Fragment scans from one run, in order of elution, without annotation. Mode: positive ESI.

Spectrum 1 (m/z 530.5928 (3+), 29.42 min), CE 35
708.6404 100
505.5807 97
590.3292 25
635.5620 20
499.2073 17
662.1585 14
501.3082 13
592.9304 13
606.7913 13
705.0519 12

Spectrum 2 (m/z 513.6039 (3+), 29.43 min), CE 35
565.9637 100
665.6927 82
557.0493 51
489.0951 49
630.6171 46
501.5693 45
444.1325 39
432.5760 39
648.1058 35
639.0006 31

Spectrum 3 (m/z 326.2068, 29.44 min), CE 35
210.9754 100
213.1809 36
183.0711 15
317.6713 2
270.1750 2
309.0004 2
308.2683 1

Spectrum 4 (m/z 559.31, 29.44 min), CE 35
549.8378 100
526.5936 99
431.7862 58
546.5140 53
550.8174 53
522.6530 30
472.1024 25
506.9061 24
376.0697 21
463.4307 20

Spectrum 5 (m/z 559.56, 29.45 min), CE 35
550.9208 100
431.9342 43
494.2653 32
506.7617 31
522.2648 27
472.4628 26
550.2910 25
501.7991 23
531.2750 22
507.3932 21

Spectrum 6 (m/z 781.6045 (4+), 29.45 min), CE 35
1988.5160 100
1976.2614 71
1975.4218 70
1957.2776 44
1991.0314 40
1959.4363 25
1852.4501 14
1935.9720 14
1901.8534 14
789.3630 13

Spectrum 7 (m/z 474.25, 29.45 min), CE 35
246.1859 100
456.0890 87
342.0268 53
435.6999 39
229.1188 30
324.1978 28
463.2284 20
465.0714 18
412.3266 15
457.5608 14

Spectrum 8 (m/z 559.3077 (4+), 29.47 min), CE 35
701.8486 100
1978.4030 95
583.2405 61
1969.6149 33
1991.5538 30
621.1888 27
1980.3313 23
1988.2650 21
526.8687 18
1928.0568 18

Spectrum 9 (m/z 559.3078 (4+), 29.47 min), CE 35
701.8196 100
582.9858 36
620.6973 35
1918.2909 30
659.1630 25
526.5753 24
1988.8264 22
1928.8300 15
1940.8523 14
1970.3142 13

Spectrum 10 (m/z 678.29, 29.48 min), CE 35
531.2490 100
513.2559 72
660.1839 24
495.2191 20
661.3073 16
418.2776 12
657.5516 10
641.5983 9
625.4103 9
496.3920 7

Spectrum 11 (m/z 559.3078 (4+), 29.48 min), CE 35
701.7579 100
620.7796 46
582.9012 34
1902.9703 29
658.7713 26
1958.7435 25
526.6595 17
1988.7574 13
1972.4257 12
1979.7479 10

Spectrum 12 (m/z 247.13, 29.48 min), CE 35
229.0000 100
201.0920 25
210.8563 23
212.0369 7
183.0043 6
131.9991 4
230.0570 3
210.2283 2
187.0119 2
237.7447 1

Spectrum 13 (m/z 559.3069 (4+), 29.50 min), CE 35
701.7950 100
583.0580 42
620.7773 36
658.7986 33
526.5951 13
1995.8508 12
550.0131 8
1986.3470 8
550.9787 7
1940.0980 4

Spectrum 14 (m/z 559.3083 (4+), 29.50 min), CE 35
701.7497 100
620.6894 44
583.0848 41
658.6547 37
526.6506 18
1988.7584 16
1735.6332 12
549.9556 11
1976.8522 8
1985.9871 7

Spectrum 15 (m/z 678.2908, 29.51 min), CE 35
531.2986 100
513.2502 92
660.2308 42
495.2037 27
418.1821 10
514.3747 9
496.3672 7
503.4095 6
669.5309 5
641.9837 5

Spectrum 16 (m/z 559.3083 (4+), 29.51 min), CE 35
701.5846 100
702.2421 73
583.0704 63
620.7831 56
658.6757 36
1925.3362 30
1975.0740 27
1936.4525 25
526.6379 22
550.0671 15

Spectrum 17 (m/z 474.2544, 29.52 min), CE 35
246.1302 100
456.1845 88
342.1295 84
435.6957 72
229.1093 28
324.0481 27
439.1687 25
466.5248 14
438.1477 14
428.3827 13

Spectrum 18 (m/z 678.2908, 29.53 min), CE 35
531.2698 100
513.1791 97
660.3752 25
418.1978 14
661.2748 13
503.2418 12
495.0996 9
668.2720 8
514.1263 7
656.4352 7

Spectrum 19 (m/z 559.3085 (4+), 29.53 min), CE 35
702.1928 100
583.1321 56
620.9008 52
701.4951 50
658.7719 35
526.6808 26
551.0882 18
1994.9049 14
1952.1415 10
549.9924 8

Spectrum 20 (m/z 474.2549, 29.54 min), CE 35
246.1713 100
342.1086 84
456.2873 76
229.0795 38
460.4043 30
435.7242 26
464.8643 19
457.3038 19
439.2805 18
323.9891 16

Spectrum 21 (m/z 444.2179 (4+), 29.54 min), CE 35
536.2267 100
426.7267 9
402.4562 6
503.9314 4
568.6028 2
557.8963 2
169.0289 2
537.3408 1
355.2047 1
375.3079 1

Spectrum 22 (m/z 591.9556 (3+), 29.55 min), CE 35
803.7448 100
536.3535 50
804.6047 35
568.9895 14
1765.8441 9
755.2819 7
695.5730 4
681.5409 4
574.2284 4
688.2695 4

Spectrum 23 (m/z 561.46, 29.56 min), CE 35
485.4895 100
515.3958 56
453.3639 47
543.2191 46
523.7199 33
550.0432 32
552.1919 30
493.5054 27
499.9045 24
433.9543 24

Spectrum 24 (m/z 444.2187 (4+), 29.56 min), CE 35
536.3460 100
426.7590 8
402.4771 6
503.8623 4
568.7191 2
433.4317 1

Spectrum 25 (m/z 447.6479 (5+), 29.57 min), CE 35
549.9230 100
437.3747 95
1960.5963 75
526.5710 67
412.7813 60
522.1883 37
1934.6586 33
489.3317 31
1972.6891 26
430.4611 21

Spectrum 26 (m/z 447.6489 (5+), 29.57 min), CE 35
1985.9275 100
1995.3625 100
549.9335 90
437.2723 67
1788.3762 67
526.4390 66
412.5359 47
489.3843 31
494.2426 28
1972.8336 27

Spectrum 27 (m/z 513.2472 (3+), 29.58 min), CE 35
685.6063 100
457.3929 17
637.0841 7
489.4388 5
490.1990 4
169.0758 2
566.0873 2
501.6568 2
631.5551 2
645.6760 2

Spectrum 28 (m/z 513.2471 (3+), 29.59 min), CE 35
685.6118 100
457.4221 11
489.8893 6
636.9825 5
504.5136 2
489.0976 2
565.8760 2
168.9149 2
495.2554 1
696.7772 1

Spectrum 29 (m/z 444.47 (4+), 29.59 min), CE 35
536.2413 100
426.7377 10
537.2430 5
402.5149 4
503.8936 3
676.7361 2
535.5684 1
568.4943 1
432.0403 1
372.7670 1

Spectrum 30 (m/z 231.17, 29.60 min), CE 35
86.0040 100
212.9924 42
185.1614 31
118.0067 6
201.0580 3
115.9977 2
68.9855 2
213.8633 2

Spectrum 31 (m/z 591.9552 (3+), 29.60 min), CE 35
803.7053 100
536.2067 37
755.1826 11
568.5656 9
582.7706 6
706.6486 3
557.9623 3
565.5934 2
804.5921 2
571.6430 2

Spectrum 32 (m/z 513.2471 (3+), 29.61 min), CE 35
685.6116 100
457.3821 15
686.4897 13
489.7592 11
637.1198 5
458.0574 2
637.9330 1
479.8895 1
439.7858 1

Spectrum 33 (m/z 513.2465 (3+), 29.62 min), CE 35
685.6588 100
457.4739 18
489.7456 8
637.0975 5
644.9402 2
474.8441 1
500.5001 1
440.4548 1
168.8637 1
605.2532 1

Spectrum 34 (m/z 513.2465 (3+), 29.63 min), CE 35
685.6281 100
686.5511 13
457.5378 11
489.6652 11
637.2127 3
454.0761 2
490.5551 2
594.2503 2
614.8278 2
439.9282 2

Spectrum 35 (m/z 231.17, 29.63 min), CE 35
85.8833 100
213.0816 40
185.1713 32
118.0348 9
189.9330 5
131.1524 2
140.9384 2
208.7524 1

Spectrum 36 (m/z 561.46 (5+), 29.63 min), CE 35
1952.3240 100
687.0595 88
652.7393 81
1993.2649 81
609.5170 51
1981.9524 51
1998.5790 42
640.2282 41
416.0977 40
1988.1803 38

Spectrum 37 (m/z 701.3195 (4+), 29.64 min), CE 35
1994.5768 100
859.0994 92
1903.5227 68
1971.0311 68
1988.6049 54
1976.5520 47
1915.3878 47
730.0785 37
1981.5021 34
1995.3782 30

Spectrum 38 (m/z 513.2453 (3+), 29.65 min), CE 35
685.6339 100
457.5584 19
686.5611 16
489.7110 11
637.1815 7
490.4611 1
504.1136 1
645.7378 1
375.0373 1
168.8811 1

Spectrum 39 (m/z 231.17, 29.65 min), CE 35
85.9695 100
185.0969 44
212.9802 35
118.0367 7
221.9556 3
202.1846 1
116.0996 1

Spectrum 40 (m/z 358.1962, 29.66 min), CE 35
245.1430 100
210.9585 36
183.0595 21
243.0175 6
321.2875 5
255.1409 4
276.7025 4
349.2541 4
148.0714 3
340.1538 2

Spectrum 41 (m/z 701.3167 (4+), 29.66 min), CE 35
859.1992 100
1982.3971 79
1979.1752 62
1926.7009 43
1977.2303 34
686.8729 31
773.1143 31
1956.2699 30
816.1539 29
729.9974 29

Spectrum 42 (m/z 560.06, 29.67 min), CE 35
526.6995 100
551.3401 72
550.3039 64
431.8613 42
489.5602 23
472.3186 16
376.1582 15
522.2890 14
524.9028 12
519.4124 11

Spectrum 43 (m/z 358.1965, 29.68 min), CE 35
245.1107 100
211.0425 53
183.0282 16
340.1145 7
349.0268 4
148.0489 3
349.9122 2
341.3358 2
234.1935 1

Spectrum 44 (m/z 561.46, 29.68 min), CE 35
415.9774 100
554.1769 27
515.4473 25
551.8618 21
550.0815 20
510.9464 17
543.9106 17
416.8071 15
550.7159 13
539.4102 12

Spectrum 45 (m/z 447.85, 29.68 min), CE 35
437.3658 100
380.4079 43
438.4347 23
439.9926 23
430.4531 18
439.2640 13
435.1404 11
429.1948 10
422.3488 9
399.1702 8

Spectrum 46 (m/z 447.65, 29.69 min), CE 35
437.2060 100
412.6691 62
438.1005 26
380.4110 21
421.3073 19
439.0306 16
408.1294 14
429.0677 11
371.2487 10
418.7319 10

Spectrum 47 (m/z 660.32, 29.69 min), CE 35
545.3127 100
527.1979 59
628.4177 31
616.8176 18
606.4275 15
630.0618 14
642.3651 14
632.1343 14
563.8130 13
643.2314 12

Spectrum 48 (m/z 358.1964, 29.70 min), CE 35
245.1125 100
211.0698 41
183.0905 14
340.1248 7
147.9955 4
340.9813 2
297.9719 2
350.1860 1
334.8280 1
339.3875 1

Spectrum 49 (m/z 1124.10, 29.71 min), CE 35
673.3030 100
641.8050 72
971.8684 49

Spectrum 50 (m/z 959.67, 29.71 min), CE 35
932.8497 100
910.5256 81
882.6227 80
877.6623 78
734.6002 57
849.2214 57
902.4219 52
944.5611 38
934.4341 38
431.4623 38

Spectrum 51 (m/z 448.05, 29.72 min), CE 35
437.4319 100
412.8051 74
438.2138 24
432.9403 22
436.0958 21
439.2081 20
429.0636 17
430.7485 13
429.8589 12
286.2383 10

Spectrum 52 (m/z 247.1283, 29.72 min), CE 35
229.9958 100
202.1879 26
211.8381 25
183.9917 7
213.1014 6
201.0767 4
187.8634 3
131.9204 2
132.9861 2
230.9910 2

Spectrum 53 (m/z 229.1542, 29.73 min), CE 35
115.9223 100
183.0990 8
86.0217 7
69.9344 5
211.1894 2

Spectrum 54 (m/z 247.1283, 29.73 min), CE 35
230.0851 100
211.9319 28
202.1452 28
213.0593 7
184.0158 4
231.1383 4
188.0772 3
132.9783 2
187.0879 1

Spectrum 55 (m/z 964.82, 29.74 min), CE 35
926.1249 100
922.1066 87
924.6556 74
935.0604 70
902.5993 65
903.7932 64
897.3409 59
926.7915 50
888.3585 48
512.3113 35

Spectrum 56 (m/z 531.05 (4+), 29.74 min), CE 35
620.7005 100
1898.0154 87
583.0698 69
659.0633 52
1954.3688 42
1969.3536 35
1996.3500 27
658.4543 23
1866.8983 20
494.4372 19

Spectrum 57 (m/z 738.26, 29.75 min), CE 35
589.4032 100
720.1541 92
721.2490 90
393.0224 59
685.2495 57
717.6934 40
702.1597 36
391.2804 33
587.8560 33
670.3455 31

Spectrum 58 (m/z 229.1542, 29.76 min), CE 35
115.9297 100
183.0413 5
69.9267 5
85.9754 4
210.9578 3
212.0994 1

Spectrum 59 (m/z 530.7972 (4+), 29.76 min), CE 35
582.9546 100
658.6805 81
620.7625 80
1897.7477 34
494.4793 27
1923.5125 22
1944.3834 21
1940.2380 20
1918.8121 19
550.1499 17

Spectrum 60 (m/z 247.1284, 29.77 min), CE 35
230.0728 100
202.0927 24
211.9340 22
213.0554 7
184.0530 5
201.2161 3
211.1804 2
132.1126 2
188.0709 2
132.9944 2

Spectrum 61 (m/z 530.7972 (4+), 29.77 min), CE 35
620.7064 100
658.6996 78
583.0326 65
1972.9413 40
1998.2328 36
1999.4948 24
1982.3925 24
494.5181 22
1813.4996 13
549.8802 12

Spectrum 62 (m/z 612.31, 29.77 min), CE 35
437.3143 100
438.0361 63
582.8058 57
574.1777 33
594.7351 33
428.4567 33
603.2886 30
554.0635 27
599.5463 26
590.1408 25

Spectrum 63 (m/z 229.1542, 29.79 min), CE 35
115.9952 100
183.0375 6
86.0163 5
70.0179 3

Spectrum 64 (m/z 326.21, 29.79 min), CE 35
210.9987 100
213.1250 36
183.0697 15
317.2282 1
151.0440 1
308.3101 1

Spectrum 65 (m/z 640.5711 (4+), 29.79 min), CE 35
1993.9176 100
606.7546 58
1926.8563 54
782.4700 54
844.1877 43
1966.7225 32
1947.9539 28
437.3262 27
1986.3597 22
836.3166 20

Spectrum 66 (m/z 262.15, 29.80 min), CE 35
244.1788 100
234.1378 3
201.1459 2
242.2184 2
229.1855 2
214.1293 1
245.1480 1

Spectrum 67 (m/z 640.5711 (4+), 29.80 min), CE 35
782.5281 100
437.4341 96
844.2970 88
1995.8427 52
835.5753 46
1904.0131 42
606.5635 41
1999.0592 36
621.0565 34
819.5099 30

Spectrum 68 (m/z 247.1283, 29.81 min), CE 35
228.9871 100
201.0748 30
210.8701 25
212.1295 8
183.0571 7
131.9910 3
187.0659 3
230.1777 2

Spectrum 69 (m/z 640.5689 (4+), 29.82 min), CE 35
437.5128 100
844.2851 97
782.3786 85
835.7333 46
783.0342 34
606.7447 34
1999.8976 32
632.2205 31
612.5720 26
701.4055 22

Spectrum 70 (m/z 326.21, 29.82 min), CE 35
211.0335 100
213.1620 35
183.0354 11
269.1703 4
270.1775 2
115.9700 2
251.0535 1

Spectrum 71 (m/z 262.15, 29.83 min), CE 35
244.0671 100
238.7614 1

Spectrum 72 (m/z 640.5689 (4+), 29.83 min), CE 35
1892.0963 100
1991.0104 51
782.2995 44
1968.8514 34
844.2531 31
437.4514 25
1913.4147 23
606.8423 23
1961.1019 22
632.1275 17

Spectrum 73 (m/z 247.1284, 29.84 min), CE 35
228.9686 100
201.1309 28
210.8793 26
211.9947 7
183.0441 7
132.0083 4
187.0542 3
230.0966 2

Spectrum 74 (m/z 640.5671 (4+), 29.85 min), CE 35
1961.0618 100
1962.2616 82
844.0135 63
1820.2345 63
437.3345 60
782.3976 56
1976.8470 51
1990.0819 47
1825.9403 45
1968.1017 41

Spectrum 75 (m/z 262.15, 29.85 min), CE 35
244.0917 100

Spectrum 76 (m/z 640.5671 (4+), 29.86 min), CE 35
844.1841 100
437.4678 73
782.4064 66
1951.9559 58
606.8559 39
835.2277 29
632.0467 24
606.2125 23
744.1957 19
845.1240 16

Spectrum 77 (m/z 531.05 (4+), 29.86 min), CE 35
621.0577 100
658.7610 79
583.0536 53
1961.0350 39
620.3839 37
1992.3492 35
494.6512 26
550.0415 23
1946.1144 19
1952.2765 18

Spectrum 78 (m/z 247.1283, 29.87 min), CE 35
229.0043 100
201.1859 27
210.9070 24
182.9452 8
212.0874 6
132.0576 3
187.1084 3
230.1172 2

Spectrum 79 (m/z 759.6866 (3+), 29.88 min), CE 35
1030.1936 100
724.8661 71
687.1776 43
718.9317 19
1972.0253 19
1997.6210 17
1965.1295 16
973.5161 14
1898.3860 12
1990.9149 10

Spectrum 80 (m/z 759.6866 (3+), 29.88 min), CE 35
1030.3145 100
724.9542 71
687.3079 59
1996.1920 49
719.1014 32
973.8093 20
1942.7501 13
713.0685 11
748.0882 9
844.6137 8

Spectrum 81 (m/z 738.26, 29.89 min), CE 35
589.3523 100
720.4572 35
460.1328 22
609.2236 18
700.6117 18
588.6467 17
702.0212 16
699.1826 14
709.1207 14
719.7458 13

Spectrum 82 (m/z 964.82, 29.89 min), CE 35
949.1808 100
842.5543 33
667.9243 23
920.9069 18
743.5270 15
907.5571 10
590.2422 10
904.5569 7
896.1551 6
489.4772 3

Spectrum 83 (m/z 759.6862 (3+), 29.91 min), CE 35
1939.0955 100
1030.2372 85
724.8776 66
687.1760 32
1957.2180 18
719.1822 17
1966.5714 13
1943.7504 13
1999.2312 12
1949.3035 12

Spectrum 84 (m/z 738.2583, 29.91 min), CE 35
589.3162 100
720.3372 50
687.3782 16
609.1757 13
727.0110 13
700.5812 12
706.1672 10
590.8966 9
460.2407 9
708.6390 9

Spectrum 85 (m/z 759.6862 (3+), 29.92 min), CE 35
1980.2439 100
1996.5388 94
1983.8776 84
1030.2842 66
724.9616 58
1957.5323 46
1992.9403 44
687.3109 44
1975.9397 40
1976.7825 32

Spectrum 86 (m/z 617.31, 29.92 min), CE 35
567.7911 100
471.2402 97
453.1430 64
608.0898 43
599.4765 42
425.0380 23
604.7436 22
568.9276 21
469.8160 21
428.2412 19

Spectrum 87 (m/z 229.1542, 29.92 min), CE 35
116.9518 100
115.9486 99
87.0149 5
184.2317 4
221.2186 4
85.9610 3
212.1033 2
213.0894 1

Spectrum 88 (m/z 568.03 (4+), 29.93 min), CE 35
672.2363 100
622.6591 79
1974.9138 54
746.1350 39
1995.3523 35
497.5342 26
1972.1886 26
779.4218 22
745.4621 22
1986.4104 21

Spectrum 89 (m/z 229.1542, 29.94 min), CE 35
116.9813 100
115.9205 90
184.1147 6
87.0155 5
86.0890 4
213.0553 4
212.0941 3
71.0583 3
202.0891 2
170.0025 1

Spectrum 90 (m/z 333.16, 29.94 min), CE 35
316.1333 100
298.9759 28
129.9425 3
281.2391 2
147.0433 2
201.9619 2
170.0256 1

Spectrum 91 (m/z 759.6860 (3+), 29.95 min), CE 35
1030.2390 100
724.9098 85
687.1829 34
1987.2708 33
719.2667 27
1956.1740 27
1982.1508 25
1971.0383 23
1993.9591 16
1920.5707 15

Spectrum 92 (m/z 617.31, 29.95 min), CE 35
471.1561 100
607.9523 93
568.3475 73
567.6052 63
453.0746 61
599.3661 33
358.0309 31
541.3453 19
403.0844 18
598.3795 18

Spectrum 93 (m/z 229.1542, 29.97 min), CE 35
115.9424 100
116.9301 85
184.1441 7
86.9946 5
85.9986 4
69.9543 3
221.2680 3

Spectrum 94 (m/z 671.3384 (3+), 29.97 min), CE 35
1942.2216 100
1970.5446 60
1985.3116 58
1986.1414 54
893.7015 49
642.0687 37
1990.6667 30
1928.8358 25
1795.0442 23
1960.6053 17

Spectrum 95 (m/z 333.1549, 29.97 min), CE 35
316.1275 100
299.0616 25
281.1378 2
130.1524 2

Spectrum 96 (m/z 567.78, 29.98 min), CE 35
497.5574 100
557.8848 59
449.9587 47
376.4472 47
448.3839 47
556.1041 46
513.3978 40
539.4689 38
454.9991 36
529.4299 34

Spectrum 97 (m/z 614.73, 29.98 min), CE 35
605.1259 100
602.6800 85
581.2075 57
597.4953 53
585.4891 48
462.7323 44
575.1182 35
590.0970 34
604.0981 32
605.9315 32

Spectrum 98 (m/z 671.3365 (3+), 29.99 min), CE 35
894.1965 100
1854.3414 95
893.5554 92
1991.2352 89
642.0798 86
915.5974 52
844.2220 52
632.9871 39
647.9365 39
1097.5344 38

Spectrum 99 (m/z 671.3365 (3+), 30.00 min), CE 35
893.8503 100
642.0345 88
1964.2782 78
1968.7468 72
1996.5437 57
1997.4529 53
915.5518 49
844.5043 34
632.5814 32
647.9639 30

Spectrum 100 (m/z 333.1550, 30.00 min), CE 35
316.1517 100
299.1351 24
281.1323 1
216.0259 1
147.1255 1

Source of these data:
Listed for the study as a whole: food metagenome, blank sample
Instrument: LTQ-FT (Thermo Fisher Scientific)
Run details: food: Pork hum; organism: food metagenome
Title: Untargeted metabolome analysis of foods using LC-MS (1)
